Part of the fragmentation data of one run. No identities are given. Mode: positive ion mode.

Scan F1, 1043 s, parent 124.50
58.0652 71 / 59.0501 19 / 59.0727 22 / 60.0505 5 / 61.0364 4 / 65.0386 18 / 69.0711 4 / 70.0662 5 / 72.0819 9 / 73.0649 9 / 77.0395 5 / 79.0556 4 / 86.0611 4 / 91.0536 5 / 93.0373 5 / 93.0698 6 / 106.0654 5 / 108.0820 6 / 109.0059 5 / 109.0668 5 / 111.0924 4 / 114.0922 11 / 118.0867 100 / 119.0916 7 / 120.0806 5 / 121.0304 12 / 122.0390 4 / 122.0956 8

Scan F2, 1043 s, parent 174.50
55.0537 11 / 59.0511 13 / 65.0405 11 / 79.0532 12 / 91.0552 13 / 102.0904 14 / 105.0694 19 / 107.0509 20 / 107.0838 10 / 112.8942 16 / 117.0664 15 / 121.0295 22 / 128.0593 11 / 130.0655 11 / 133.0328 11 / 133.0650 23 / 135.0451 67 / 135.1041 32 / 145.0665 11 / 148.0983 11 / 149.0238 68 / 150.0283 28 / 158.1006 14 / 158.1535 100 / 162.1132 19 / 163.0426 13 / 163.1235 12 / 170.0952 17

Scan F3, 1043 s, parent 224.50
55.0548 19 / 57.0707 19 / 73.0651 23 / 91.0548 23 / 93.0698 30 / 112.8971 18 / 117.0628 22 / 119.0833 20 / 131.0904 24 / 135.0843 21 / 145.1010 21 / 149.0256 100 / 153.1334 18 / 155.0730 20 / 159.0670 36 / 161.0991 24 / 163.0721 17 / 165.0567 26 / 177.0543 32 / 205.1588 45 / 207.1671 26 / 209.1022 21 / 214.0939 17 / 214.2622 25 / 217.1050 24 / 219.1866 27 / 221.1640 18 / 222.1103 29

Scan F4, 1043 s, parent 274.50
57.0698 3 / 121.0272 5 / 133.0998 2 / 149.0228 100 / 150.0253 16 / 201.0449 3 / 205.0856 7 / 219.1732 2 / 223.1319 6 / 256.2992 13 / 257.3049 3 / 267.1637 2 / 270.2816 2 / 271.1705 2

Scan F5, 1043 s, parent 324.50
58.0639 4 / 91.0527 16 / 212.2382 19 / 213.2406 3 / 293.2112 2 / 304.3007 100 / 305.1523 2 / 305.3050 32 / 306.3047 3 / 312.3351 2 / 314.3402 4

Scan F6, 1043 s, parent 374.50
85.0289 64 / 105.0697 52 / 121.0651 15 / 129.0549 20 / 135.1158 13 / 149.0227 53 / 249.1131 23 / 296.2950 100 / 297.3007 20 / 309.2479 18 / 317.2484 12 / 327.2507 17 / 339.2523 21 / 341.0946 17 / 345.2549 17 / 351.2042 22 / 351.2698 18 / 352.2964 13 / 355.0702 15 / 355.2613 13 / 359.1947 21 / 363.1869 19 / 365.2827 24 / 367.1866 27 / 367.2461 38 / 369.1722 31 / 371.1060 15 / 371.2245 14

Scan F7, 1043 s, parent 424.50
59.0596 6 / 105.0687 72 / 106.0729 6 / 112.8960 9 / 121.0658 15 / 147.0809 11 / 159.1184 6 / 179.1096 11 / 297.3002 9 / 379.2987 6 / 380.2968 7 / 389.2389 7 / 397.3123 26 / 398.3166 11 / 400.3338 7 / 403.2297 9 / 403.3022 10 / 405.1487 100 / 406.1485 29 / 406.2632 6 / 407.1403 51 / 408.1463 15 / 408.3269 13 / 413.2881 7 / 415.2550 6 / 415.3210 24 / 416.3263 9 / 421.3389 6

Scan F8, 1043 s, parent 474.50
86.0957 2 / 104.1061 3 / 124.9983 3 / 184.0717 100 / 185.0750 13 / 186.0773 2 / 313.2727 3 / 341.0147 5 / 429.0862 3 / 445.1168 3 / 446.1257 2

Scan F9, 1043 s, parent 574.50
104.1061 6 / 184.0725 20 / 227.2014 12 / 525.2368 5 / 539.3357 3 / 552.3472 10 / 553.2793 4 / 553.3408 6 / 554.3500 4 / 555.2454 3 / 557.3094 4 / 557.4504 5 / 558.2936 20 / 559.2966 9 / 559.4704 5 / 560.2996 6 / 561.3185 8 / 561.4808 4 / 562.3262 4 / 563.3315 7 / 564.3394 5 / 565.3646 5 / 567.3002 4 / 568.3389 9 / 569.3203 10 / 570.3564 100 / 571.3586 36 / 572.3680 11

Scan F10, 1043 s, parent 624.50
221.0848 6 / 227.2012 19 / 281.0535 5 / 355.0695 21 / 356.0716 7 / 534.2994 10 / 549.2495 5 / 557.1649 8 / 603.2913 6 / 606.2949 5 / 608.3137 43 / 609.3102 13 / 609.3960 9 / 609.9181 5 / 610.1896 31 / 610.3167 6 / 611.1834 17 / 611.3381 5 / 612.1874 17 / 613.1867 9 / 613.3657 5 / 614.1863 13 / 616.1785 100 / 616.4468 9 / 617.1827 46 / 617.4617 6 / 618.1887 10 / 619.4474 6

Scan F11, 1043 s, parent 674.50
184.0739 11 / 221.0851 8 / 227.2014 59 / 304.3012 9 / 341.0215 8 / 429.0848 15 / 534.3015 18 / 535.2975 9 / 610.1415 15 / 614.1807 9 / 616.1746 100 / 617.1826 34 / 618.1868 12 / 644.9124 12 / 653.3715 10 / 653.4213 17 / 653.9269 14 / 654.1218 14 / 654.4388 12 / 655.1456 9 / 656.3218 9 / 664.4114 10 / 666.4521 8 / 666.9272 12 / 667.4348 8 / 667.9542 8 / 669.4120 11 / 672.1586 7

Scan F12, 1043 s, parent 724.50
184.0731 59 / 227.2014 100 / 304.3022 29 / 534.2980 32 / 616.1699 27 / 655.0952 20 / 676.0895 17 / 701.5644 34 / 702.1579 28 / 702.3751 17 / 702.5627 17 / 707.9120 18 / 708.2386 18 / 708.4503 21 / 709.3820 20 / 710.9597 28 / 711.3523 18 / 711.4620 32 / 711.9360 25 / 716.4437 16 / 717.3284 26 / 717.4073 20 / 718.3801 20 / 719.4647 54 / 719.9731 52 / 720.4649 22 / 721.4301 17 / 721.9220 18

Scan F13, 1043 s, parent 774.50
184.0728 42 / 185.0748 5 / 227.1982 5 / 534.3012 8 / 616.1841 5 / 617.2029 3 / 737.4399 5 / 751.1650 3 / 752.3253 3 / 754.9811 3 / 755.4811 5 / 758.2250 13 / 758.5673 100 / 759.2316 9 / 759.3915 4 / 759.5731 46 / 760.2147 5 / 760.5821 26 / 761.1671 4 / 761.3506 3 / 761.5797 5 / 762.5123 3 / 762.5944 3 / 763.4853 5 / 763.9882 5 / 764.4930 6 / 765.4512 4 / 767.4948 4

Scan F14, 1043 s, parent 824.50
184.0711 44 / 518.3178 30 / 534.2935 74 / 535.3013 26 / 608.2878 25 / 616.1791 21 / 803.3498 42 / 804.0415 20 / 804.5259 54 / 805.5237 32 / 807.4130 24 / 807.4996 26 / 807.5474 20 / 808.4976 34 / 808.5868 70 / 809.5925 20 / 810.5981 45 / 811.5836 22 / 812.5963 18 / 813.4237 24 / 818.3640 100 / 818.4676 18 / 819.3558 88 / 819.5427 18 / 820.3972 40 / 820.5059 41 / 821.5031 21 / 822.5540 65

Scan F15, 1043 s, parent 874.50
427.3757 29 / 444.4106 16 / 475.2276 37 / 496.3488 39 / 534.3004 100 / 535.2982 39 / 544.5092 17 / 558.2947 18 / 584.3228 38 / 616.1809 84 / 617.1783 22 / 618.1632 18 / 620.4626 17 / 660.4212 26 / 782.3796 22 / 850.5067 29 / 850.5794 28 / 853.4828 23 / 854.4836 20 / 855.0722 33 / 855.4550 26 / 861.4598 18 / 862.5236 49 / 866.4202 23 / 868.3568 20 / 869.5110 16 / 871.4739 16 / 872.4678 20

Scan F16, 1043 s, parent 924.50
429.0955 21 / 534.2948 100 / 535.3013 32 / 546.2954 24 / 558.3128 21 / 616.1859 58 / 638.4294 24 / 690.3910 40 / 692.3796 35 / 694.3691 29 / 740.3654 24 / 768.3177 21 / 826.2661 35 / 842.2366 22 / 851.3682 22 / 877.0901 22 / 906.2751 29 / 907.2654 31 / 908.2549 34 / 908.6108 38 / 912.2959 31 / 913.3621 31 / 913.4912 27 / 915.5366 34 / 916.3372 31 / 918.0469 29 / 920.5303 31 / 922.0048 48

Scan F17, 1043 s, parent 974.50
518.3220 47 / 534.2962 100 / 535.3019 24 / 546.5121 22 / 584.2988 20 / 692.3539 31 / 902.2176 30 / 953.0854 19 / 953.2816 22 / 956.4977 22 / 957.5320 35 / 958.1607 21 / 958.3467 17 / 958.5013 27 / 958.6163 28 / 960.5746 22 / 961.5883 21 / 962.1602 22 / 962.7449 25 / 964.1349 17 / 964.5130 32 / 964.5933 24 / 965.5565 25 / 966.1701 20 / 967.3708 36 / 969.8037 28 / 970.1514 18 / 971.5532 18

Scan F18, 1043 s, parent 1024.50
496.3384 29 / 534.2845 100 / 535.2834 53 / 584.3068 46 / 616.1791 91 / 946.1790 32 / 958.1531 38 / 1000.5162 33 / 1001.4388 29 / 1001.5702 97 / 1002.4176 43 / 1002.5380 31 / 1002.5717 31 / 1003.3901 31 / 1004.4030 44 / 1004.5367 41 / 1004.7020 35 / 1009.4921 37 / 1011.4707 39 / 1011.9255 31 / 1012.5753 37 / 1014.5237 41 / 1015.5053 85 / 1015.6295 29 / 1017.5938 29 / 1018.3866 33 / 1018.6024 46 / 1020.4995 42

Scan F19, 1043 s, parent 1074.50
518.3212 28 / 534.2985 100 / 535.3026 24 / 536.3007 18 / 616.1698 38 / 617.1758 29 / 942.1588 32 / 960.1219 24 / 988.1451 24 / 1016.8101 20 / 1051.8412 19 / 1052.6820 29 / 1052.7697 17 / 1052.8613 21 / 1053.5808 33 / 1053.6588 21 / 1054.1593 46 / 1055.4585 33 / 1056.6405 21 / 1058.2662 29 / 1059.5575 25 / 1060.5409 25 / 1061.5553 23 / 1061.6151 21 / 1064.8551 21 / 1066.4686 50 / 1068.7050 21 / 1070.6989 92

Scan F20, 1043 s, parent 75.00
53.0034 10 / 53.0404 7 / 56.0521 2 / 57.0349 4 / 58.0319 4 / 59.0497 100 / 60.0510 6 / 60.0825 2 / 61.0287 6 / 61.0438 4 / 63.9977 3 / 69.0458 20 / 70.0680 3 / 72.0428 4 / 72.0810 4

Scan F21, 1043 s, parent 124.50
53.0399 7 / 55.0523 5 / 58.0285 5 / 58.0640 71 / 59.0484 26 / 59.0717 22 / 60.0492 5 / 61.0276 8 / 65.0389 17 / 67.0531 4 / 70.0638 8 / 72.0775 10 / 73.0639 14 / 77.0376 9 / 82.0542 4 / 86.0966 4 / 91.0533 4 / 93.0521 6 / 106.0635 5 / 107.0744 5 / 108.0788 7 / 109.0136 4 / 110.0560 6 / 114.0900 7 / 118.0846 100 / 119.0881 11 / 121.0289 18 / 122.0922 9

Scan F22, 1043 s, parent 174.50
73.0659 14 / 79.0541 13 / 93.0692 13 / 102.0922 18 / 105.0720 18 / 107.0494 25 / 107.0828 13 / 112.8958 22 / 118.0651 13 / 130.0709 12 / 131.0779 16 / 133.0615 16 / 133.0983 14 / 135.0440 37 / 146.0826 19 / 147.0806 23 / 149.0241 60 / 150.0271 20 / 151.0739 13 / 156.0815 18 / 158.0899 12 / 158.1044 17 / 158.1532 100 / 159.1566 17 / 162.1145 23 / 163.0368 22 / 168.0783 14 / 170.0967 17

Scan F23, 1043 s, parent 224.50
55.0538 17 / 57.0688 16 / 69.0698 15 / 73.0638 17 / 77.0365 24 / 81.0671 25 / 89.0585 18 / 91.0529 40 / 93.0677 30 / 95.0838 16 / 112.8937 15 / 121.0631 18 / 129.0665 19 / 131.0932 18 / 147.1166 16 / 149.0219 100 / 159.0667 23 / 165.0541 31 / 177.1241 14 / 187.1239 15 / 205.1580 55 / 206.1862 19 / 207.1641 15 / 211.1256 18 / 217.1085 24 / 219.1799 23 / 220.1855 28 / 222.1147 21

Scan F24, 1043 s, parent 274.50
57.0711 3 / 121.0298 4 / 133.0951 3 / 149.0242 100 / 150.0282 14 / 201.0469 3 / 205.0881 8 / 221.1394 2 / 223.1352 5 / 254.2500 2 / 255.1654 3 / 256.3032 16 / 257.3053 5 / 270.3004 6

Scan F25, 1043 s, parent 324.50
58.0639 4 / 91.0526 11 / 112.8947 2 / 212.2375 22 / 213.2392 4 / 293.2154 2 / 304.3004 100 / 305.3048 29 / 306.3054 3 / 312.3236 2 / 314.3394 2

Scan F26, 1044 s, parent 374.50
85.0286 36 / 105.0706 41 / 121.0665 13 / 129.0553 12 / 145.1010 12 / 149.0237 39 / 249.1136 10 / 296.2975 100 / 297.3029 14 / 303.2336 12 / 327.2508 10 / 339.2553 17 / 351.2082 26 / 354.2894 11 / 355.0716 16 / 357.2339 10 / 359.2246 13 / 363.1696 14 / 363.2703 12 / 365.1638 13 / 365.2874 16 / 367.1877 31 / 367.2510 24 / 368.2543 22 / 369.1720 37 / 371.2238 10 / 371.3137 13 / 372.1222 12

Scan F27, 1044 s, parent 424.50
105.0688 93 / 106.0736 10 / 121.0629 23 / 147.0774 11 / 179.1079 8 / 185.1219 9 / 355.2626 8 / 397.3092 39 / 398.3157 9 / 400.3345 14 / 401.3042 17 / 403.2371 12 / 404.2138 8 / 405.1440 100 / 406.1471 27 / 406.2749 10 / 407.1375 61 / 408.1414 11 / 408.3192 18 / 409.3216 11 / 411.2639 10 / 414.2207 16 / 415.2379 11 / 415.3150 32 / 416.2177 8 / 416.3208 11 / 417.2702 11 / 421.3354 19

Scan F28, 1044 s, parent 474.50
124.9987 3 / 184.0734 100 / 185.0758 10 / 341.0159 3 / 429.0918 3 / 445.1250 3

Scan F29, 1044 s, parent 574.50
104.1078 7 / 184.0746 20 / 227.2031 17 / 499.2110 4 / 525.2379 10 / 526.2429 4 / 552.3488 11 / 553.3530 5 / 554.3318 4 / 555.2294 8 / 555.3314 5 / 556.3528 4 / 557.3162 5 / 558.2967 17 / 559.3011 8 / 560.3024 8 / 561.3129 7 / 561.4976 4 / 562.3090 4 / 563.3441 7 / 565.2874 4 / 565.3478 4 / 566.3109 6 / 568.3454 12 / 569.3263 18 / 570.3575 100 / 571.3618 46 / 572.3528 9

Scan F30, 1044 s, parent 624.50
221.0862 6 / 227.1997 20 / 281.0492 5 / 355.0686 23 / 356.0694 8 / 357.0636 6 / 534.2931 12 / 549.2472 8 / 557.1603 14 / 558.1751 6 / 605.3221 8 / 606.3514 8 / 607.2924 7 / 607.3525 6 / 608.3116 37 / 609.3144 24 / 609.3976 11 / 610.1873 34 / 611.1914 20 / 612.1905 21 / 613.1778 6 / 614.1833 12 / 615.2001 6 / 615.4429 9 / 616.1805 100 / 617.1801 41 / 617.4474 6 / 618.1922 12

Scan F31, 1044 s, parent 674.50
184.0728 13 / 227.2010 72 / 228.2046 11 / 341.0198 11 / 429.0885 16 / 534.2876 16 / 614.1826 12 / 616.1776 100 / 617.1826 45 / 644.9195 11 / 645.4213 11 / 653.4218 21 / 653.9288 16 / 654.1352 35 / 654.4340 10 / 657.3390 23 / 657.4483 9 / 659.3799 10 / 660.2097 12 / 660.4365 9 / 661.2698 14 / 661.4017 11 / 662.3102 10 / 663.4276 13 / 664.3936 10 / 666.9307 13 / 667.4282 13 / 668.4260 11

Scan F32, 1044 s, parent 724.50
184.0714 61 / 227.1996 100 / 304.3005 51 / 443.1017 24 / 518.3046 16 / 534.2979 27 / 616.1678 26 / 701.1158 16 / 701.5641 29 / 702.4145 27 / 702.5664 25 / 704.9041 16 / 705.5754 19 / 706.3885 19 / 708.4000 35 / 709.3930 17 / 710.3643 19 / 711.4331 16 / 712.4400 25 / 718.3890 18 / 718.8755 16 / 719.3333 19 / 719.3743 22 / 719.4783 64 / 719.9560 41 / 720.4757 23 / 721.4867 23 / 722.4229 17

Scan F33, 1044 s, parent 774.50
184.0742 50 / 227.2045 5 / 496.3440 4 / 534.2961 4 / 608.3196 3 / 616.1716 4 / 737.4485 7 / 753.4767 5 / 754.5004 3 / 758.2271 7 / 758.5725 100 / 759.2232 7 / 759.5789 62 / 760.2177 5 / 760.4053 5 / 760.5834 33 / 761.0778 4 / 761.5856 8 / 762.2110 4 / 762.5703 3 / 763.4915 4 / 764.4690 4 / 765.5110 6 / 766.4609 5 / 767.6157 3 / 768.3549 3 / 770.5089 8 / 774.4901 4

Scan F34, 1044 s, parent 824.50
184.0747 38 / 518.3131 38 / 534.2944 89 / 616.1859 24 / 729.3110 24 / 764.4679 19 / 783.3413 31 / 801.4868 25 / 803.5430 24 / 804.5528 41 / 806.5498 61 / 807.5891 33 / 808.4517 21 / 808.5836 73 / 809.5401 34 / 809.6085 24 / 810.6019 53 / 811.5934 65 / 812.1239 19 / 813.6079 21 / 815.6018 38 / 816.4439 18 / 818.0386 36 / 818.3643 100 / 819.3710 99 / 820.5336 48 / 821.5267 67 / 822.5455 63

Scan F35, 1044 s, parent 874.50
112.8954 24 / 518.3261 26 / 528.5474 25 / 534.2979 100 / 535.2940 44 / 584.3175 26 / 606.4693 25 / 616.1691 36 / 617.2010 34 / 620.4438 32 / 796.5223 42 / 797.5275 27 / 842.5714 28 / 846.4191 36 / 850.5526 28 / 856.5058 48 / 856.6060 32 / 858.5662 30 / 859.4509 32 / 861.5241 28 / 864.3857 30 / 866.4131 36 / 868.4561 24 / 869.4372 36 / 869.4911 32 / 870.4856 32 / 871.4894 93 / 872.5139 64

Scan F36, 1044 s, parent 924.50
534.2941 100 / 535.3102 28 / 584.2780 34 / 608.3021 28 / 676.4003 61 / 692.3817 42 / 694.3455 32 / 756.3524 42 / 778.3449 35 / 824.2726 44 / 852.2963 28 / 870.2386 30 / 874.2455 38 / 898.2507 34 / 902.5598 84 / 904.4894 61 / 906.2327 48 / 906.2865 57 / 906.4996 38 / 907.5353 49 / 908.4001 65 / 908.6545 30 / 913.5364 29 / 914.4830 39 / 915.4724 54 / 917.5391 31 / 918.2555 31 / 922.0215 46

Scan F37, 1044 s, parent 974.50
534.2963 100 / 535.2919 37 / 616.1728 36 / 692.3830 54 / 694.3873 51 / 752.3451 28 / 945.2075 30 / 950.5953 36 / 954.1935 30 / 954.4550 28 / 954.6021 34 / 955.5875 34 / 956.4919 38 / 957.5560 70 / 958.1583 30 / 958.5364 66 / 959.0428 37 / 959.5065 38 / 959.5554 34 / 962.1417 30 / 963.4954 47 / 963.6053 37 / 964.1330 40 / 965.5165 49 / 967.5767 38 / 971.1338 34 / 971.5045 77 / 972.4368 28

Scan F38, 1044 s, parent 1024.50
518.3152 17 / 534.2883 100 / 535.2964 44 / 584.3054 17 / 608.3163 35 / 616.1856 31 / 617.1829 23 / 738.8685 17 / 868.2665 26 / 938.2048 16 / 994.0596 16 / 1001.5796 35 / 1002.6112 16 / 1003.2931 16 / 1003.6282 20 / 1004.3972 15 / 1004.6380 15 / 1005.3138 15 / 1006.3731 16 / 1008.0583 22 / 1008.6224 19 / 1009.6263 19 / 1010.6593 24 / 1011.7405 30 / 1013.5629 24 / 1014.5642 22 / 1018.3539 29 / 1019.5829 19

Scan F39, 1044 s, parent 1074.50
518.3162 16 / 534.2936 100 / 558.2968 24 / 616.1819 19 / 617.1708 30 / 948.1970 18 / 1052.3864 19 / 1054.4398 26 / 1054.5774 19 / 1055.5194 21 / 1055.8756 48 / 1057.3380 45 / 1059.1041 28 / 1059.8795 17 / 1060.8098 30 / 1060.9419 17 / 1062.4413 30 / 1063.8944 28 / 1064.5664 26 / 1064.9628 30 / 1065.0687 28 / 1066.5718 47 / 1067.3882 22 / 1068.4971 45 / 1068.6371 38 / 1069.7063 47 / 1070.4078 30 / 1071.5956 19

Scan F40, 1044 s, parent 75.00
51.0205 11 / 53.0007 13 / 53.0379 5 / 54.0021 3 / 56.0507 2 / 58.0266 4 / 58.0640 4 / 59.0481 100 / 60.0501 10 / 60.0796 7 / 61.0168 2 / 61.0283 9 / 65.0391 7 / 67.0521 2 / 69.0436 14 / 72.0452 5 / 72.0808 5

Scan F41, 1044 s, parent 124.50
58.0652 69 / 59.0492 31 / 59.0726 23 / 61.0398 7 / 65.0392 21 / 67.0562 6 / 69.0355 5 / 70.0659 5 / 72.0809 12 / 73.0660 11 / 74.0616 7 / 77.0398 9 / 91.0526 16 / 93.0562 6 / 93.0723 5 / 102.0899 7 / 105.0735 8 / 106.0637 5 / 107.0725 11 / 108.0717 8 / 114.0932 7 / 115.0598 7 / 117.0719 4 / 118.0871 100 / 119.0909 4 / 120.0412 6 / 121.0290 15 / 122.0980 13

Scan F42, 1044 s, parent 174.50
73.0644 16 / 77.0370 16 / 91.0538 16 / 107.0483 20 / 112.8953 18 / 114.8907 12 / 117.0693 12 / 130.0651 18 / 131.0836 15 / 133.0689 18 / 135.0455 34 / 135.0904 13 / 136.0495 13 / 144.0799 14 / 149.0255 67 / 150.0254 15 / 151.0340 15 / 151.1123 14 / 153.0697 23 / 156.0832 16 / 158.1545 100 / 159.1570 20 / 161.0984 25 / 162.1111 26 / 163.0416 18 / 169.0982 18 / 170.0968 28 / 171.0985 17

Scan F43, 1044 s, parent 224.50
69.0678 14 / 73.0629 15 / 91.0515 24 / 93.0689 25 / 95.0837 14 / 129.0694 22 / 140.9996 16 / 145.1001 22 / 149.0220 100 / 150.0256 16 / 159.0639 35 / 163.0839 18 / 165.0549 16 / 177.0536 20 / 182.0840 16 / 200.2005 14 / 203.1429 22 / 205.1562 77 / 206.1574 23 / 207.1651 26 / 208.1229 17 / 214.0897 25 / 217.1033 20 / 217.1713 13 / 219.1735 20 / 219.1987 15 / 220.1765 26 / 222.1152 14

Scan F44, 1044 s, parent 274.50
57.0676 4 / 121.0266 5 / 149.0220 100 / 150.0257 14 / 197.1131 2 / 201.0485 3 / 205.0852 10 / 223.1286 6 / 239.1475 2 / 256.2986 17 / 257.3036 3 / 270.2788 3 / 270.3096 3

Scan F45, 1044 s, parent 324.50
58.0653 4 / 91.0548 15 / 212.2387 19 / 213.2433 4 / 293.2173 3 / 301.1379 3 / 304.3021 100 / 305.3066 31 / 306.3070 4 / 312.3293 3 / 314.3466 3

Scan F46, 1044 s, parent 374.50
85.0294 35 / 105.0705 47 / 112.8951 10 / 121.0656 21 / 129.0554 13 / 145.1018 14 / 149.0233 52 / 233.1164 11 / 249.1112 24 / 249.1853 14 / 271.2021 10 / 290.2434 12 / 296.2971 100 / 297.3015 19 / 327.2583 10 / 333.2820 11 / 339.2550 15 / 351.2139 32 / 355.0762 18 / 365.1656 17 / 365.2911 25 / 366.2999 14 / 367.1909 23 / 367.2528 29 / 368.2533 18 / 369.1731 36 / 370.1754 17 / 372.2217 12

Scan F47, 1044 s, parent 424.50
105.0678 53 / 121.0619 15 / 147.0774 8 / 285.0889 9 / 297.2975 9 / 391.2857 6 / 397.3107 21 / 398.3165 9 / 400.3307 8 / 401.3174 8 / 403.2044 11 / 404.2349 7 / 405.1443 100 / 406.1511 30 / 407.1399 55 / 407.2816 7 / 408.1440 15 / 408.3212 17 / 409.1646 8 / 409.2842 9 / 412.2731 8 / 413.2811 8 / 414.2305 6 / 415.2663 7 / 415.3161 25 / 416.3175 9 / 419.3173 8 / 421.3269 8

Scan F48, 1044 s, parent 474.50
104.1059 2 / 124.9982 2 / 184.0716 100 / 185.0760 11 / 313.2710 3 / 341.0172 4 / 342.0174 3 / 429.0851 3 / 430.0930 2 / 445.1222 4 / 446.1202 2 / 467.1882 2

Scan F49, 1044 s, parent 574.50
104.1083 8 / 184.0751 23 / 227.2024 15 / 499.2275 4 / 517.4363 3 / 518.3138 3 / 525.2386 6 / 535.4573 4 / 552.3518 9 / 553.3560 5 / 555.2234 3 / 555.3120 6 / 557.3265 7 / 558.2996 19 / 559.3022 6 / 559.4730 6 / 560.3345 4 / 561.3268 4 / 561.4879 7 / 562.3168 5 / 563.3332 5 / 565.3569 4 / 566.3480 3 / 568.3372 8 / 569.3491 10 / 570.3579 100 / 571.3624 39 / 572.3583 12

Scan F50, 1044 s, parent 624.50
221.0881 7 / 227.2012 17 / 355.0715 20 / 356.0741 11 / 357.0693 6 / 534.2933 7 / 557.1700 11 / 592.3835 5 / 600.8905 5 / 605.3506 7 / 608.3140 28 / 609.3191 16 / 609.4098 7 / 610.1868 36 / 610.3071 5 / 611.1875 20 / 612.1816 19 / 612.3436 7 / 613.1888 9 / 614.1815 9 / 615.1843 6 / 615.4371 9 / 616.1817 100 / 616.3448 6 / 617.1813 47 / 618.1819 10 / 620.3682 5 / 622.4235 5

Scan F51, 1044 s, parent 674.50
184.0721 17 / 227.1996 77 / 228.2064 9 / 341.0187 10 / 355.0697 11 / 429.0889 17 / 430.0841 9 / 534.2938 11 / 614.1776 14 / 615.1994 14 / 616.1744 100 / 617.1752 52 / 644.9076 11 / 645.4008 10 / 652.4086 10 / 653.4212 25 / 653.9282 10 / 654.1284 22 / 655.3907 9 / 657.3340 12 / 660.4391 10 / 663.4351 10 / 664.4221 9 / 666.3910 9 / 666.9330 13 / 667.2025 11 / 667.3525 12 / 668.4282 9

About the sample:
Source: Homo sapiens
MS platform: TripleTOF 5600+
Method: SWATH positive mode
Material: serum
Clinical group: NASH without carcinoma
Project: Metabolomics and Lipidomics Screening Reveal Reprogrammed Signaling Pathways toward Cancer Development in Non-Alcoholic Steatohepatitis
